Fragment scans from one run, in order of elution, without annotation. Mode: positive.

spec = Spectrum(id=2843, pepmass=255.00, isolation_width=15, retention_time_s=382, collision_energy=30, masses=[55.055, 57.071, 69.071, 71.086, 81.070, 83.086, 95.086, 98.985, 109.101, 121.101, 161.096, 209.117, 249.185, 253.141], heights=[36, 100, 57, 40, 58, 42, 67, 32, 44, 32, 44, 38, 56, 34])

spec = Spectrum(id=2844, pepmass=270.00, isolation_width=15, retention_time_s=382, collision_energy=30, masses=[51.941, 55.055, 57.071, 67.055, 69.071, 71.086, 81.070, 83.086, 85.102, 88.076, 95.086, 97.102, 109.101, 218.868], heights=[32, 31, 100, 35, 65, 54, 52, 45, 37, 37, 77, 28, 54, 59])

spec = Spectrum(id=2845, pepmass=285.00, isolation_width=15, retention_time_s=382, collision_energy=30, masses=[55.055, 57.071, 69.071, 71.086, 81.070, 83.086, 95.086, 97.102, 109.101, 149.023, 218.868, 282.279, 283.259, 284.295], heights=[42, 87, 76, 38, 59, 62, 80, 47, 52, 37, 45, 100, 48, 49])

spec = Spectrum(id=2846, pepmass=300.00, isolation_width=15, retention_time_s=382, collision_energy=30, masses=[57.071, 67.055, 69.070, 81.070, 91.058, 93.037, 95.086, 109.101, 218.868, 266.999, 282.279, 283.030, 299.061, 300.062], heights=[26, 12, 15, 18, 18, 15, 21, 13, 15, 14, 15, 20, 100, 28])

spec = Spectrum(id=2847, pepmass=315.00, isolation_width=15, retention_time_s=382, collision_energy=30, masses=[57.071, 69.071, 71.086, 77.042, 81.070, 85.102, 91.058, 93.037, 95.086, 109.101, 209.117, 237.112, 313.273, 314.277], heights=[50, 16, 32, 26, 18, 19, 33, 45, 21, 15, 19, 17, 100, 24])

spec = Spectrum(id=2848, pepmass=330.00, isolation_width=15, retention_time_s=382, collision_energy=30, masses=[57.071, 69.070, 71.086, 75.027, 76.026, 81.070, 83.086, 93.037, 94.036, 95.034, 95.086, 325.292, 326.295, 327.292], heights=[3, 2, 2, 43, 2, 2, 2, 100, 5, 4, 2, 46, 14, 3])

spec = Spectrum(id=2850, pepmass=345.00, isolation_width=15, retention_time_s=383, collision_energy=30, masses=[57.071, 59.032, 61.011, 73.047, 75.027, 77.042, 79.022, 91.058, 93.037, 97.102, 105.073, 329.323, 330.326, 343.338], heights=[12, 21, 21, 19, 46, 58, 11, 56, 83, 12, 17, 100, 28, 13])

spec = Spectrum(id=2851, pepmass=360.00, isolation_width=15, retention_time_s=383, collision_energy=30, masses=[57.071, 73.047, 75.027, 81.070, 91.058, 93.037, 95.086, 107.053, 323.276, 353.266, 354.269, 355.069, 358.367, 359.370], heights=[18, 14, 28, 17, 36, 97, 15, 23, 21, 100, 21, 21, 44, 13])

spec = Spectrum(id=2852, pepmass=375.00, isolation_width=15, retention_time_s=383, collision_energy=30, masses=[73.048, 75.027, 91.058, 93.037, 95.086, 268.978, 285.009, 286.010, 355.070, 356.070, 357.068, 363.307, 368.336, 371.101], heights=[23, 8, 100, 26, 6, 10, 29, 8, 41, 16, 11, 8, 5, 9])

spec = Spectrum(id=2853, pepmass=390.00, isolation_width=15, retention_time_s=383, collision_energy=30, masses=[57.071, 69.071, 71.086, 81.070, 89.060, 93.037, 95.086, 107.053, 109.101, 149.023, 167.055, 169.035, 195.123, 197.201], heights=[38, 36, 28, 30, 26, 56, 30, 35, 28, 100, 41, 26, 32, 32])

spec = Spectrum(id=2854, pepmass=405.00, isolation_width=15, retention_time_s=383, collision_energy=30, masses=[57.071, 69.070, 71.086, 80.948, 81.071, 83.086, 89.060, 93.037, 95.086, 107.052, 109.101, 171.014, 195.123, 360.323], heights=[48, 38, 36, 44, 58, 35, 41, 100, 54, 46, 40, 29, 43, 32])

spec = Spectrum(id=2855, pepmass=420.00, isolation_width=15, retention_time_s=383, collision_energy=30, masses=[57.071, 69.071, 71.086, 80.948, 83.086, 85.102, 89.060, 93.037, 95.086, 109.102, 119.086, 149.023, 171.014, 185.029], heights=[65, 23, 100, 28, 24, 58, 20, 78, 27, 25, 91, 87, 21, 25])

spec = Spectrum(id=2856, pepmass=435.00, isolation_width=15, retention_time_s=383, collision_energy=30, masses=[57.071, 67.055, 69.071, 80.948, 81.070, 89.060, 90.977, 93.037, 95.086, 109.101, 133.086, 171.014, 239.148, 313.273], heights=[55, 31, 33, 41, 41, 94, 100, 47, 47, 47, 43, 30, 92, 33])

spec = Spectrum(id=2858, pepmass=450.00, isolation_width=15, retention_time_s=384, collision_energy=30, masses=[57.071, 69.071, 71.086, 80.948, 89.060, 93.037, 95.086, 109.101, 133.086, 149.023, 239.148, 428.132, 443.338, 447.288], heights=[62, 46, 36, 39, 100, 83, 49, 37, 47, 56, 88, 44, 44, 37])

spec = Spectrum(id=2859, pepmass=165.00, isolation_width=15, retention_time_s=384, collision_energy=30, masses=[72.045, 81.070, 89.071, 90.948, 95.050, 104.964, 107.086, 109.065, 122.974, 123.081, 132.959, 158.154, 163.039, 163.112], heights=[53, 70, 76, 58, 43, 77, 57, 95, 73, 87, 100, 44, 92, 87])

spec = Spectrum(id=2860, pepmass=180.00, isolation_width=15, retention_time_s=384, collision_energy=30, masses=[51.941, 73.029, 81.070, 95.086, 105.034, 116.966, 119.951, 121.101, 123.080, 132.959, 149.023, 150.951, 159.013, 163.977], heights=[44, 37, 41, 47, 56, 38, 39, 40, 59, 51, 58, 40, 100, 40])

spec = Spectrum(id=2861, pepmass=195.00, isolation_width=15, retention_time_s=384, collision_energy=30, masses=[57.071, 69.071, 74.097, 81.070, 83.086, 89.060, 95.086, 107.086, 109.065, 111.117, 135.044, 139.112, 191.143, 194.118], heights=[55, 92, 100, 52, 42, 61, 62, 44, 42, 43, 48, 50, 45, 67])

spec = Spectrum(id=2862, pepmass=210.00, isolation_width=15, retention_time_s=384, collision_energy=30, masses=[57.071, 69.071, 80.948, 81.070, 95.050, 95.086, 109.101, 141.000, 149.023, 158.027, 171.014, 192.961, 202.964, 209.154], heights=[77, 38, 51, 49, 62, 60, 45, 100, 96, 66, 41, 44, 47, 49])

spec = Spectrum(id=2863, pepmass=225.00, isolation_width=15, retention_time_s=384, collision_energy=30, masses=[57.071, 69.071, 81.070, 90.977, 91.058, 93.070, 95.050, 95.086, 109.101, 141.000, 165.055, 219.047, 224.128, 225.043], heights=[20, 21, 24, 47, 21, 41, 35, 29, 19, 25, 33, 23, 67, 100])

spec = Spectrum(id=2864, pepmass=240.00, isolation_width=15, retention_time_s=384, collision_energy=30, masses=[57.071, 58.066, 69.071, 71.086, 81.070, 91.059, 95.086, 109.101, 123.117, 223.063, 226.893, 235.169, 237.079, 238.080], heights=[58, 78, 23, 22, 37, 20, 38, 21, 27, 29, 18, 23, 100, 23])

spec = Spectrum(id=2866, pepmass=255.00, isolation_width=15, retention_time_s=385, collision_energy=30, masses=[55.055, 57.071, 67.055, 69.071, 71.086, 81.070, 83.086, 88.076, 95.086, 98.985, 109.101, 209.117, 249.184, 253.141], heights=[35, 100, 36, 53, 47, 61, 37, 34, 57, 40, 43, 45, 61, 34])

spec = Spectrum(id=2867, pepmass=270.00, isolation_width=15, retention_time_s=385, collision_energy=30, masses=[51.941, 55.055, 57.071, 67.055, 69.071, 71.086, 81.070, 83.086, 88.076, 95.086, 97.102, 107.086, 109.101, 218.868], heights=[29, 35, 100, 39, 61, 73, 65, 58, 41, 87, 38, 30, 52, 66])

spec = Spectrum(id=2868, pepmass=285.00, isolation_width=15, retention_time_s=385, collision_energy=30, masses=[55.055, 57.071, 69.071, 71.086, 81.070, 83.086, 95.086, 97.102, 109.102, 149.023, 218.868, 282.278, 283.260, 284.295], heights=[54, 91, 94, 46, 81, 60, 89, 52, 58, 45, 58, 100, 67, 58])

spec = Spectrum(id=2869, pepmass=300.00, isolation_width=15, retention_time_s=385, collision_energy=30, masses=[57.071, 69.070, 81.070, 83.086, 91.058, 93.037, 95.086, 109.102, 218.869, 266.998, 282.278, 283.030, 299.062, 300.063], heights=[23, 14, 17, 11, 13, 15, 17, 10, 13, 12, 16, 20, 100, 27])

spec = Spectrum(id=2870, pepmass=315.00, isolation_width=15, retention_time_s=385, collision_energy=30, masses=[57.071, 69.071, 71.086, 75.027, 77.042, 85.102, 91.058, 93.037, 95.086, 109.101, 209.117, 237.112, 313.274, 314.277], heights=[55, 18, 33, 18, 36, 22, 45, 58, 25, 17, 19, 17, 100, 22])

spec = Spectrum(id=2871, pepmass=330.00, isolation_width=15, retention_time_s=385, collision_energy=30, masses=[57.071, 62.990, 71.086, 75.027, 77.042, 83.086, 93.037, 94.036, 95.034, 95.086, 297.260, 325.292, 326.295, 327.295], heights=[3, 2, 2, 44, 3, 2, 100, 5, 4, 2, 2, 49, 15, 3])

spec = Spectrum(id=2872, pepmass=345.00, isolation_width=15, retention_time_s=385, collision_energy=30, masses=[57.071, 59.032, 61.011, 73.047, 75.027, 77.042, 79.022, 91.058, 93.037, 97.102, 105.073, 329.323, 330.326, 343.339], heights=[12, 17, 21, 14, 37, 53, 16, 63, 100, 12, 24, 96, 26, 12])

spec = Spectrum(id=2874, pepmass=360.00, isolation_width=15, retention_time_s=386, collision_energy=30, masses=[57.071, 75.027, 81.070, 90.977, 91.058, 93.037, 95.086, 107.053, 109.101, 323.276, 353.266, 354.269, 358.368, 359.371], heights=[17, 28, 12, 10, 27, 100, 20, 19, 11, 25, 84, 28, 40, 11])

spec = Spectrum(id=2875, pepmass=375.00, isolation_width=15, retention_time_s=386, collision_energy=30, masses=[57.071, 73.048, 75.027, 91.058, 93.037, 95.016, 95.086, 268.977, 285.009, 355.070, 356.070, 357.067, 363.308, 369.319], heights=[11, 22, 18, 100, 48, 13, 11, 11, 31, 50, 19, 13, 14, 14])

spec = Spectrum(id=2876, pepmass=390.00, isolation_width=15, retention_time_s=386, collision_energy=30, masses=[57.071, 69.071, 71.086, 81.070, 83.086, 93.037, 95.086, 107.053, 109.101, 149.023, 167.034, 167.055, 197.202, 385.337], heights=[41, 42, 30, 34, 27, 65, 46, 42, 30, 100, 29, 41, 49, 30])

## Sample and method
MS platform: Thermo Q Exactive Orbitrap
Method: positive ion mode, C18 reversed phase
Material: small molecule standard mixes
Run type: standard
This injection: chromatography: Reversed phase; Thermo Hypersil GOLD aQ C18 (100 x 2.1mm,1.9um); sample source: standards (STD); pulldowngroup: standards
Study: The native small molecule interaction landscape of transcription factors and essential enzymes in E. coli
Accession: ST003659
